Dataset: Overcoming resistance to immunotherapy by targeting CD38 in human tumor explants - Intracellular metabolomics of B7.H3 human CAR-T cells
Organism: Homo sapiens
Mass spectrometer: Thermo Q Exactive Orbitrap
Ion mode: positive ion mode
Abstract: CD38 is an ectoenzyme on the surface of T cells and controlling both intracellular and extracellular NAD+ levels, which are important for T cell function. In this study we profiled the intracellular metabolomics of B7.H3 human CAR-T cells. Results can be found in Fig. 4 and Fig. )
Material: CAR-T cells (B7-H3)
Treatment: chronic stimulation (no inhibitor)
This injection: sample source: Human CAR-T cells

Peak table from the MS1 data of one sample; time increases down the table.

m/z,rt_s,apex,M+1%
267.048,219,2.0e5,-
327.119,220,3.7e5,-
224.053,220,3.2e5,-
155.054,220,2.6e5,-
121.040,221,1.1e6,-
139.050,221,8.5e5,-
116.046,221,7.7e5,-
156.077,221,5.3e5,-
102.066,221,4.4e5,-
233.077,221,3.0e5,-
215.055,221,2.4e5,-
118.123,223,1.2e6,-
109.076,224,1.9e6,-
177.066,224,1.1e6,-
73.040,224,3.9e5,-
165.066,225,1.8e6,9
126.055,225,1.5e6,10
242.284,225,5.7e5,-
152.071,225,5.3e5,-
240.087,225,3.1e5,-
317.061,225,2.1e5,-
103.087,226,1.8e6,-
140.107,226,6.0e5,-
269.047,226,5.4e5,-
322.104,226,4.5e5,-
99.055,227,1.9e6,-
235.008,227,5.7e5,-
271.075,227,3.3e5,-
113.024,228,4.7e5,-
229.091,228,2.6e5,-
170.093,230,1.7e6,10
196.064,230,9.1e5,-
75.055,230,7.0e5,-
210.088,230,6.9e5,-
359.109,230,4.2e5,-
251.064,230,2.8e5,-
197.056,231,1.1e6,-
237.048,231,9.3e5,-
318.099,231,8.2e5,17
272.124,231,5.2e5,-
258.097,231,4.2e5,-
253.140,231,4.1e5,-
297.128,231,3.0e5,-
72.044,231,2.7e5,-
343.064,232,1.2e6,-
245.133,232,2.6e5,-
187.080,232,2.3e5,-
103.087,233,1.7e6,-
326.087,233,2.2e5,-
137.082,234,1.2e6,-
123.067,234,5.0e5,-
189.114,234,3.6e5,-
219.124,234,2.4e5,-
240.098,234,2.3e5,-
332.096,234,2.2e5,-
244.129,235,1.9e6,-
155.045,235,1.7e6,8
296.124,237,1.9e6,-
310.113,237,1.7e6,-
174.076,237,1.7e6,-
127.050,237,1.6e6,-
343.114,237,1.5e6,-
197.065,237,7.7e5,-
272.077,237,6.0e5,-
72.044,237,4.8e5,-
271.093,237,3.9e5,-
375.143,238,4.3e5,-
365.096,238,3.1e5,-
220.082,238,2.4e5,-
175.083,239,7.8e5,-
154.098,240,1.8e6,-
193.109,240,1.5e6,-
151.098,240,1.5e6,-
111.092,240,1.3e6,-
155.093,240,1.2e6,-
167.093,240,1.1e6,-
156.077,240,1.1e6,-
163.098,240,1.1e6,-
179.093,240,1.1e6,-
126.103,240,1.1e6,-
168.113,240,9.6e5,-
181.108,240,9.5e5,-
139.098,240,9.1e5,-
115.087,240,8.4e5,-
128.082,240,8.3e5,-
206.104,240,8.1e5,-
138.103,240,7.9e5,-
220.119,240,7.4e5,-
139.087,240,7.4e5,-
335.106,240,6.8e5,-
177.114,240,6.8e5,-
194.104,240,6.7e5,-
208.119,240,6.4e5,-
221.104,240,6.4e5,-
153.077,240,6.2e5,-
209.103,240,6.2e5,-
142.098,240,6.0e5,-
195.088,240,5.8e5,-
144.113,240,5.8e5,-
191.093,240,5.6e5,-
117.066,240,5.6e5,-
165.077,240,5.4e5,-
145.097,240,5.2e5,-
195.124,240,5.2e5,-
131.082,240,5.0e5,-
176.093,240,4.0e5,-
141.103,240,3.9e5,-
142.061,240,3.9e5,-
223.119,240,3.8e5,-
268.104,240,3.7e5,-
156.114,240,3.5e5,-
233.114,240,3.4e5,-
134.071,240,3.4e5,-
263.124,240,3.3e5,-
103.050,240,3.2e5,-
171.041,240,3.1e5,-
198.088,240,3.1e5,-
286.140,240,2.9e5,-
115.050,240,2.9e5,-
328.114,240,2.3e5,-
123.092,240,2.3e5,-
311.117,240,2.2e5,-
130.061,240,2.0e5,-
180.067,241,5.3e5,-
394.146,241,4.0e5,-
338.108,241,2.8e5,-
100.039,241,2.7e5,-
180.076,242,1.5e6,-
200.092,242,6.6e5,-
114.055,242,5.5e5,-
154.050,242,5.0e5,-
144.928,242,2.5e5,-
237.087,242,2.0e5,-
180.073,243,1.1e6,-
72.044,243,8.8e5,-
253.111,243,4.8e5,-
400.245,243,3.2e5,-
443.146,243,2.9e5,-
344.117,243,2.6e5,-
290.269,243,2.4e5,-
85.076,245,1.6e6,-
241.082,245,6.3e5,-
471.127,245,5.2e5,-
285.064,245,4.2e5,-
258.074,245,3.5e5,-
214.119,245,3.0e5,-
229.082,246,1.8e6,16
444.142,246,1.1e6,-
180.112,246,7.6e5,-
254.064,246,5.6e5,-
180.058,246,5.4e5,-
121.069,246,4.2e5,-
418.163,246,3.1e5,-
243.061,247,8.9e5,-
180.105,247,6.8e5,-
180.071,247,6.0e5,-
391.175,247,5.2e5,-
139.050,247,4.9e5,-
117.102,247,2.5e5,-
253.081,247,2.4e5,-
335.072,247,2.2e5,-
180.152,248,1.3e6,-
180.102,248,6.3e5,-
319.114,248,4.3e5,-
212.056,248,3.6e5,-
278.105,248,2.0e5,-
283.064,249,1.5e6,-
470.130,249,3.0e5,-
85.076,250,1.5e6,-
205.087,250,7.5e5,-
88.039,250,5.0e5,-
368.155,250,3.9e5,-
306.042,250,3.0e5,-
258.064,250,2.7e5,-
419.147,250,2.6e5,-
295.033,250,2.0e5,-
301.041,252,6.8e5,-
147.088,252,4.9e5,-
161.056,252,3.8e5,-
202.069,253,1.5e6,-
97.076,253,1.3e6,-
140.107,253,1.0e6,-
145.097,253,6.4e5,-
164.093,253,5.8e5,-
183.094,253,5.7e5,-
117.066,253,4.3e5,-
141.077,253,4.2e5,-
102.066,253,3.9e5,-
130.098,253,3.9e5,-
197.103,253,3.8e5,-
209.103,253,3.7e5,-
286.057,253,2.8e5,-
212.165,253,2.0e5,-
366.156,254,8.9e5,-
301.075,254,6.5e5,-
362.038,254,5.6e5,-
217.105,254,4.5e5,-
103.039,254,3.4e5,-
285.060,254,3.1e5,-
365.207,254,2.6e5,-
